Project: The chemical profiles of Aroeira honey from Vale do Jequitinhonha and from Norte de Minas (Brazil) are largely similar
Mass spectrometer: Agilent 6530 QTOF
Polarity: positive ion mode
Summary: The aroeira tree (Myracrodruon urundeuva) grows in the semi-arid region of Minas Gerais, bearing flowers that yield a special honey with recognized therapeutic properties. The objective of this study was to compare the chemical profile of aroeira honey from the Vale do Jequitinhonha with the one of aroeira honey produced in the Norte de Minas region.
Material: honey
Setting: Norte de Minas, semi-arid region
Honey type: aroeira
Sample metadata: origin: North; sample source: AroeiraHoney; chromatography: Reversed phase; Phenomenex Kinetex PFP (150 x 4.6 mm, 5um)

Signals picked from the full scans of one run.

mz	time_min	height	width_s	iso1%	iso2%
217.105	6.89	4.1e3	31	-	-
298.129	6.90	4.4e3	7	19	-
105.070	6.90	3.0e3	5	-	-
234.112	6.90	2.2e3	7	-	-
262.107	6.90	2.0e3	6	-	-
157.076	6.90	1.2e3	9	-	-
243.121	6.90	1.2e3	6	-	-
247.110	6.90	1.1e3	4	-	-
245.076	6.90	1.0e3	7	-	-
923.014	6.90	4.5e3	23	24	-
136.076	6.90	4.1e3	4	-	-
133.928	6.90	2.4e3	26	-	-
118.066	6.90	1.6e3	5	-	-
248.126	6.90	1.4e3	5	-	-
188.074	6.90	1.0e3	5	-	-
146.060	6.91	2.8e3	8	-	-
192.066	6.91	1.5e3	4	-	-
174.056	6.92	1.2e3	6	-	-
207.033	6.92	1.1e3	27	-	-
160.076	6.93	3.7e3	8	-	-
123.117	6.93	1.4e3	17	-	-
158.060	6.94	3.7e3	13	-	-
194.118	6.94	2.7e3	4	15	-
110.068	6.94	1.4e3	3	-	-
134.941	6.94	1.2e3	9	-	-
126.947	6.94	1.0e3	8	-	-
128.145	6.94	1.0e3	4	-	-
118.919	6.95	3.8e3	118	-	-
414.270	6.95	2.0e3	24	-	-
109.029	6.95	1.9e3	5	-	-
943.991	6.95	1.2e3	23	-	-
294.131	6.95	1.0e3	4	-	-
161.060	6.95	2.1e3	26	-	-
134.893	6.95	2.1e3	5	-	-
265.026	6.95	1.7e3	7	-	-
152.903	6.95	1.5e3	25	-	-
185.112	6.95	1.4e3	4	-	-
543.182	6.95	1.3e3	4	-	-
441.298	6.95	1.2e3	10	-	-
391.285	6.96	2.7e3	23	-	-
341.123	6.96	1.5e3	3	-	-
279.160	6.96	1.5e3	42	-	-
401.194	6.96	1.3e3	8	-	-
349.178	6.96	1.2e3	4	-	-
116.931	6.97	1.5e3	16	-	-
145.074	6.97	1.1e3	3	-	-
365.109	6.97	1.0e3	10	-	-
313.177	6.98	1.1e3	21	-	-
121.085	6.99	1.4e3	6	-	-
176.092	6.99	1.0e3	4	-	-
153.139	7.02	1.7e3	27	-	-
204.062	7.02	1.4e3	6	-	-
111.044	7.02	1.1e3	9	-	-
227.126	7.03	2.2e3	5	-	-
326.160	7.03	2.0e3	4	31	-
243.940	7.03	1.1e3	12	-	-
441.799	7.03	1.1e3	6	-	-
264.126	7.04	1.4e3	7	-	-
122.055	7.04	1.1e3	8	-	-
162.090	7.04	1.0e3	13	-	-
216.123	7.05	1.4e3	4	-	-
303.146	7.06	1.1e3	30	-	-
317.115	7.06	1.3e3	5	-	-
126.968	7.07	1.4e3	16	-	-
353.305	7.08	1.1e3	7	-	-
446.203	7.09	3.3e3	15	-	-
170.996	7.09	1.2e3	21	-	-
167.034	7.09	1.2e3	29	-	-
136.074	7.09	1.2e3	4	-	-
132.081	7.10	3.9e3	6	-	-
265.025	7.10	1.6e3	19	-	-
333.106	7.10	1.2e3	11	-	-
216.979	7.10	1.1e3	8	-	-
289.155	7.11	3.7e3	4	22	-
216.982	7.11	1.1e3	4	-	-
398.180	7.11	1.1e3	6	-	-
152.903	7.12	1.6e3	5	-	-
243.121	7.13	3.0e3	5	-	-
501.161	7.13	1.7e3	4	-	-
141.002	7.13	9.9e2	18	-	-
107.049	7.14	4.0e3	4	-	-
104.058	7.14	1.9e3	5	-	-
309.098	7.14	1.5e3	5	-	-
512.374	7.15	3.9e3	5	43	-
306.133	7.15	1.7e3	13	-	-
309.094	7.16	1.9e3	5	-	-
152.906	7.16	1.6e3	4	-	-
428.193	7.16	9.8e2	23	-	-
145.076	7.17	1.6e3	5	-	-
333.110	7.17	1.2e3	3	-	-
276.124	7.17	4.0e3	4	22	-
441.803	7.17	1.3e3	24	-	-
112.956	7.18	2.0e3	56	-	-
152.983	7.18	1.1e3	4	-	-
135.044	7.19	1.1e3	20	-	-
273.183	7.19	1.0e3	4	-	-
339.106	7.22	1.6e3	6	-	-
141.958	7.22	1.4e3	36	-	-
149.063	7.22	1.3e3	8	-	-
104.108	7.22	9.8e2	6	-	-
240.942	7.22	2.9e3	326	-	-
248.129	7.23	2.8e3	16	-	-
134.097	7.23	2.3e3	10	-	-
140.957	7.23	1.5e3	42	-	-
176.070	7.23	1.3e3	26	-	-
124.040	7.23	1.1e3	8	-	-
123.117	7.24	2.2e3	15	-	-
333.104	7.24	1.5e3	8	-	-
289.096	7.25	1.9e3	3	-	-
315.157	7.25	1.4e3	7	-	-
365.104	7.25	1.1e3	5	-	-
289.099	7.26	1.7e3	8	-	-
173.109	7.26	1.4e3	3	-	-
151.113	7.26	9.8e2	5	-	-
109.101	7.27	1.9e3	10	-	-
107.072	7.27	1.9e3	7	-	-
169.121	7.27	1.2e3	3	-	-
186.149	7.27	4.4e3	37	-	-
194.118	7.27	2.4e3	9	-	-
185.114	7.27	1.3e3	15	-	-
166.087	7.27	1.1e3	6	-	-
117.058	7.28	2.0e3	7	-	-
133.053	7.28	1.9e3	5	-	-
241.943	7.28	1.9e3	4	-	-
149.076	7.28	1.8e3	4	-	-
286.156	7.28	1.7e3	17	-	-
180.088	7.28	1.3e3	3	-	-
277.120	7.28	1.2e3	2	-	-
365.109	7.28	1.2e3	4	-	-
149.059	7.29	2.2e3	4	-	-
192.104	7.29	1.5e3	6	-	-
247.108	7.29	1.4e3	3	-	-
144.102	7.29	1.2e3	36	-	-
166.959	7.29	1.1e3	9	-	-
138.966	7.30	1.3e3	4	-	-
315.162	7.30	1.1e3	3	-	-
160.077	7.31	2.4e3	4	-	-
154.086	7.31	1.5e3	4	-	-
256.155	7.31	1.2e3	5	-	-
121.088	7.31	1.1e3	3	-	-
392.289	7.32	1.1e3	27	-	-
139.055	7.33	1.6e3	5	-	-
139.111	7.33	1.0e3	5	-	-
191.119	7.33	1.0e3	4	-	-
111.060	7.33	2.9e3	4	-	-
109.045	7.33	2.5e3	5	-	-
123.060	7.33	2.2e3	4	-	-
142.087	7.33	1.7e3	3	-	-
167.050	7.34	3.0e3	4	-	-
138.964	7.34	1.9e3	26	-	-
208.130	7.34	9.8e2	5	-	-
101.039	7.35	2.9e3	4	-	-
228.040	7.35	1.1e3	4	-	-
133.928	7.36	2.3e3	29	-	-
268.144	7.37	2.1e3	4	-	-
128.144	7.38	3.9e3	24	-	-
222.113	7.38	1.2e3	5	-	-
382.148	7.39	1.4e3	34	-	-
216.979	7.39	1.1e3	9	-	-
123.098	7.39	1.0e3	6	-	-
509.176	7.39	9.9e2	4	-	-
145.075	7.40	2.0e3	4	-	-
245.078	7.40	1.3e3	6	-	-
149.060	7.41	2.5e3	22	-	-
334.141	7.41	1.8e3	4	-	-
109.102	7.41	1.5e3	7	-	-
316.131	7.42	1.2e3	5	-	-
111.045	7.43	1.2e3	3	-	-
134.942	7.43	9.8e2	15	-	-
305.113	7.44	2.3e3	4	-	-
353.300	7.44	1.3e3	8	-	-
162.112	7.44	9.9e2	13	-	-
244.942	7.44	2.0e3	73	-	-
135.057	7.44	1.8e3	3	-	-
154.051	7.45	2.8e3	5	-	-
121.029	7.45	1.9e3	11	-	-
222.112	7.45	1.6e3	5	-	-
129.102	7.45	1.5e3	10	-	-
152.903	7.45	1.5e3	13	-	-
315.154	7.45	1.1e3	6	-	-
441.806	7.45	1.0e3	3	-	-
395.184	7.46	1.5e3	4	-	-
268.146	7.46	1.3e3	4	-	-
133.064	7.46	1.3e3	11	-	-
353.304	7.46	1.1e3	4	-	-
319.166	7.47	1.6e3	4	-	-
130.087	7.47	1.1e3	14	-	-
119.051	7.47	1.0e3	6	-	-
287.107	7.47	9.8e2	7	-	-
159.066	7.48	1.9e3	5	-	-
258.171	7.48	1.8e3	14	-	-
170.995	7.48	1.3e3	11	-	-
222.114	7.48	1.2e3	4	-	-
201.123	7.48	1.1e3	2	-	-
107.049	7.48	9.8e2	6	-	-
190.086	7.49	2.7e3	31	-	-
179.071	7.49	2.3e3	6	-	-
234.149	7.49	1.3e3	7	-	-
241.107	7.49	1.3e3	5	-	-
216.981	7.49	1.3e3	17	-	-
131.068	7.49	1.1e3	10	-	-
217.108	7.50	1.6e3	7	-	-
132.004	7.50	1.2e3	3	-	-
154.977	7.50	1.1e3	22	-	-
429.240	7.50	1.0e3	13	-	-
174.149	7.51	1.8e3	10	-	-
341.145	7.51	1.4e3	7	-	-
322.127	7.51	1.4e3	5	-	-
216.122	7.51	1.1e3	11	-	-
300.183	7.52	2.6e3	3	-	-
310.094	7.52	2.3e3	15	-	-
279.162	7.52	1.4e3	7	-	-
264.123	7.52	1.1e3	5	-	-
134.097	7.53	2.0e3	5	-	-
189.077	7.53	1.4e3	5	-	-
146.061	7.54	3.6e3	5	-	-
308.114	7.54	1.8e3	4	-	-
152.981	7.54	1.4e3	12	-	-
289.119	7.54	1.4e3	5	-	-
176.071	7.54	1.3e3	8	-	-
337.087	7.54	1.3e3	4	-	-
111.045	7.55	1.6e3	8	-	-
185.112	7.55	1.4e3	14	-	-
311.133	7.56	1.1e3	4	-	-
279.121	7.56	1.1e3	3	-	-
322.201	7.57	4.3e3	6	-	-
153.139	7.57	2.8e3	25	19	-
203.080	7.57	1.2e3	5	-	-
367.100	7.58	4.6e3	5	27	-
137.060	7.58	2.6e3	5	-	-
374.184	7.58	1.8e3	8	33	-
545.127	7.58	1.3e3	3	-	-
164.073	7.58	1.2e3	5	-	-
591.126	7.58	1.2e3	3	-	-
281.103	7.58	1.2e3	5	-	-
327.111	7.58	1.1e3	5	-	-
581.093	7.58	1.0e3	3	-	-
165.056	7.59	2.0e3	6	-	-
391.202	7.59	1.4e3	2	-	-
351.076	7.59	1.2e3	5	-	-
327.105	7.59	1.0e3	4	-	-
109.065	7.60	1.7e3	8	-	-
265.023	7.60	1.6e3	6	-	-
382.149	7.60	1.5e3	20	-	-
502.193	7.60	1.4e3	8	-	-
441.297	7.60	1.2e3	15	-	-
135.079	7.60	1.1e3	6	-	-
174.148	7.63	1.4e3	6	-	-
123.101	7.63	1.4e3	5	-	-
217.107	7.64	1.3e3	8	-	-
136.063	7.65	1.8e3	3	-	-
202.089	7.65	1.4e3	4	-	-
227.124	7.65	1.2e3	6	-	-
120.908	7.65	1.0e3	13	-	-
351.079	7.65	9.8e2	3	-	-
107.073	7.65	2.0e3	15	-	-
298.100	7.65	1.2e3	5	-	-
291.137	7.67	2.1e3	4	-	-
147.091	7.68	1.2e3	8	-	-
170.998	7.68	1.2e3	13	-	-
381.144	7.70	3.3e3	31	-	-
109.029	7.70	1.5e3	9	-	-
400.197	7.70	1.1e3	6	-	-
312.145	7.71	3.2e3	9	-	-
196.098	7.71	2.2e3	7	-	-
334.127	7.71	1.6e3	6	-	-
110.071	7.71	1.5e3	35	-	-
323.134	7.71	1.4e3	9	35	-
208.097	7.71	1.1e3	9	-	-
294.135	7.72	3.9e3	10	-	-
152.903	7.72	1.4e3	10	-	-
365.106	7.72	1.3e3	8	-	-
207.032	7.72	1.3e3	5	-	-
275.105	7.73	1.8e3	5	-	-
116.931	7.73	1.5e3	35	-	-
295.136	7.73	1.4e3	4	-	-
161.064	7.73	1.4e3	5	-	-
414.274	7.73	1.2e3	4	-	-
255.269	7.73	1.2e3	6	-	-
126.968	7.73	1.2e3	10	-	-
402.114	7.73	1.2e3	8	-	-
216.980	7.73	1.1e3	4	-	-
175.086	7.73	1.0e3	4	-	-
419.316	7.74	1.1e3	46	-	-
360.156	7.75	2.4e3	11	-	-
165.054	7.75	1.4e3	9	-	-
266.140	7.76	2.3e3	4	-	-
350.124	7.76	1.7e3	9	-	-
296.147	7.76	1.0e3	6	-	-
116.934	7.77	1.3e3	5	-	-
309.097	7.78	3.3e3	6	-	-
146.060	7.78	2.1e3	4	-	-
303.147	7.78	1.3e3	6	-	-
267.139	7.78	1.1e3	4	-	-
376.079	7.78	1.1e3	5	-	-
297.242	7.79	2.0e3	7	-	-
279.160	7.79	1.8e3	11	-	-
174.148	7.79	1.5e3	6	-	-
201.105	7.79	1.5e3	3	-	-
273.184	7.79	1.5e3	8	-	-
122.968	7.79	1.5e3	22	-	-
137.964	7.79	1.2e3	8	-	-
105.070	7.80	4.0e3	9	-	-
149.056	7.80	2.2e3	10	-	-
320.184	7.80	1.2e3	5	-	-
247.108	7.81	4.4e3	4	14	-
121.029	7.81	2.5e3	23	-	-
123.115	7.81	1.0e3	16	-	-
264.122	7.82	1.7e3	3	-	-
312.142	7.83	1.6e3	7	-	-
135.082	7.83	9.9e2	13	-	-
297.239	7.84	2.5e3	10	17	-
275.110	7.84	2.2e3	13	-	-
266.137	7.84	1.4e3	6	-	-
403.149	7.84	1.1e3	4	-	-
393.298	7.85	2.0e3	58	37	-
353.302	7.85	1.7e3	8	-	-
123.099	7.85	1.3e3	11	-	-
313.178	7.85	1.1e3	11	-	-
257.092	7.86	1.4e3	3	-	-
441.063	7.86	1.3e3	3	-	-
243.941	7.86	9.8e2	20	-	-
175.085	7.87	1.5e3	5	-	-
121.099	7.87	1.2e3	16	-	-
194.119	7.87	1.2e3	4	-	-
253.108	7.87	1.1e3	4	-	-
303.166	7.87	1.8e3	3	-	-
158.075	7.87	1.3e3	4	-	-
140.957	7.87	1.0e3	11	-	-
105.034	7.88	1.1e3	16	-	-
167.034	7.89	1.7e3	10	-	-
128.145	7.90	1.1e3	6	-	-
216.979	7.90	1.0e3	10	-	-
100.932	7.91	1.9e3	26	-	-
943.991	7.91	1.2e3	19	-	-
170.996	7.92	1.2e3	8	-	-
146.060	7.92	2.0e3	6	-	-
225.110	7.93	2.0e3	10	-	-
310.163	7.93	1.5e3	3	-	-
319.130	7.94	4.2e3	19	27	-
289.120	7.94	1.4e3	6	-	-
289.091	7.94	1.4e3	9	-	-
479.166	7.95	1.5e3	4	-	-
176.072	7.96	1.7e3	3	-	-
368.154	7.96	1.4e3	5	-	-
123.043	7.96	1.0e3	6	-	-
343.138	7.96	1.0e3	3	-	-
108.057	7.97	3.7e3	4	-	-
107.050	7.97	3.5e3	4	-	-
371.168	7.97	3.5e3	3	-	-
234.044	7.97	2.9e3	5	-	-
387.163	7.97	2.2e3	4	-	-
365.105	7.97	1.9e3	12	-	-
501.158	7.98	3.9e3	4	35	-
120.056	7.98	3.4e3	3	-	-
360.108	7.98	3.3e3	5	-	-
218.080	7.98	2.3e3	5	-	-
117.058	7.98	1.8e3	5	-	-
285.994	7.98	1.2e3	4	-	-
313.126	7.98	1.1e3	5	-	-
104.054	7.98	1.1e3	5	-	-
240.062	7.98	4.5e3	4	-	-
119.049	7.98	2.2e3	5	-	-
391.208	7.98	1.7e3	6	-	-
551.230	7.98	1.5e3	3	-	-
152.080	7.98	1.2e3	4	-	-
280.052	7.98	1.1e3	4	-	-
162.110	7.98	1.1e3	9	-	-
188.073	7.98	1.1e3	4	-	-
320.133	7.98	1.1e3	8	-	-
305.151	7.99	2.2e3	4	-	-
229.100	7.99	1.5e3	5	-	-
217.104	7.99	1.2e3	4	-	-
111.010	7.99	1.1e3	19	-	-
167.033	7.99	9.8e2	6	-	-
244.102	7.99	9.8e2	6	-	-
323.160	8.00	3.7e3	5	32	-
310.128	8.00	2.1e3	9	-	-
122.968	8.00	1.6e3	9	-	-
441.299	8.00	1.2e3	19	-	-
231.121	8.01	2.4e3	14	-	-
123.100	8.01	1.0e3	7	-	-
279.160	8.02	1.9e3	12	-	-
129.102	8.02	1.7e3	6	-	-
223.064	8.02	1.3e3	13	-	-
138.964	8.02	1.3e3	32	-	-
382.146	8.02	1.0e3	3	-	-
296.150	8.03	2.9e3	10	-	-
121.029	8.03	2.7e3	3	-	-
338.144	8.03	1.5e3	21	-	-
334.108	8.03	1.3e3	20	-	-
223.068	8.03	1.2e3	7	-	-
327.107	8.03	1.2e3	3	-	-
303.146	8.03	1.2e3	4	-	-
314.160	8.03	3.2e3	11	-	-
315.159	8.03	1.8e3	13	-	-
126.968	8.03	1.7e3	9	-	-
165.055	8.03	1.4e3	5	-	-
545.124	8.03	1.2e3	3	-	-
253.097	8.03	1.1e3	6	-	-
